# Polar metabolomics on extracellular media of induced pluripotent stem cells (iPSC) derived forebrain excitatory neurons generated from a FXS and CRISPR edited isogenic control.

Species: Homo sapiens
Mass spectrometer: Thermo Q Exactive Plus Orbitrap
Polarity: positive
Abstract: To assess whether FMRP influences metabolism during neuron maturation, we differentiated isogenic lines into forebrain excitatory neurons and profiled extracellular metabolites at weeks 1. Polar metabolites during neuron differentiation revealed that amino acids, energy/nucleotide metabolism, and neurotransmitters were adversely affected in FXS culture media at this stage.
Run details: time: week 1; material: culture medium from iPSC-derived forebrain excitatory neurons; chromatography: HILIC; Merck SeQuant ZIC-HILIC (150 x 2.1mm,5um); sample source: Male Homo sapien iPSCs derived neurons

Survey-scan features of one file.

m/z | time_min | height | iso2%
76.095 | 6.54 | 5.3e5 | -
72.081 | 6.57 | 1.3e8 | -
174.076 | 6.57 | 8.9e6 | 1
159.113 | 6.57 | 9.6e5 | -
123.103 | 6.57 | 6.8e5 | -
80.050 | 6.57 | 6.7e5 | -
86.097 | 6.59 | 3.2e6 | -
118.083 | 6.59 | 1.5e6 | -
119.084 | 6.59 | 8.4e5 | -
118.092 | 6.59 | 7.5e5 | -
118.098 | 6.61 | 4.9e5 | -
308.134 | 6.64 | 1.5e6 | -
342.118 | 6.64 | 9.5e5 | -
70.066 | 6.69 | 3.8e7 | -
116.064 | 6.71 | 2.1e6 | -
116.078 | 6.71 | 1.7e6 | -
116.057 | 6.71 | 1.2e6 | -
218.040 | 6.71 | 5.2e5 | -
116.066 | 6.73 | 6.9e6 | -
138.053 | 6.73 | 1.6e6 | -
116.030 | 6.73 | 1.2e6 | -
117.068 | 6.76 | 3.9e6 | -
116.081 | 6.76 | 1.1e6 | -
116.080 | 6.76 | 1.0e6 | -
390.148 | 6.76 | 4.8e5 | -
70.066 | 6.78 | 7.4e7 | -
116.111 | 6.78 | 1.4e6 | -
384.144 | 6.78 | 1.4e6 | -
192.576 | 6.78 | 9.7e5 | -
368.166 | 6.81 | 3.0e6 | 12
160.034 | 6.81 | 2.1e6 | -
310.107 | 6.81 | 1.5e6 | -
327.158 | 6.81 | 5.1e5 | -
71.069 | 6.83 | 5.2e6 | -
121.087 | 6.83 | 2.0e6 | -
157.097 | 6.83 | 1.8e6 | -
98.060 | 6.83 | 6.4e5 | -
116.071 | 6.85 | 1.0e9 | -
117.074 | 6.85 | 6.0e7 | 1
445.165 | 6.85 | 5.8e5 | -
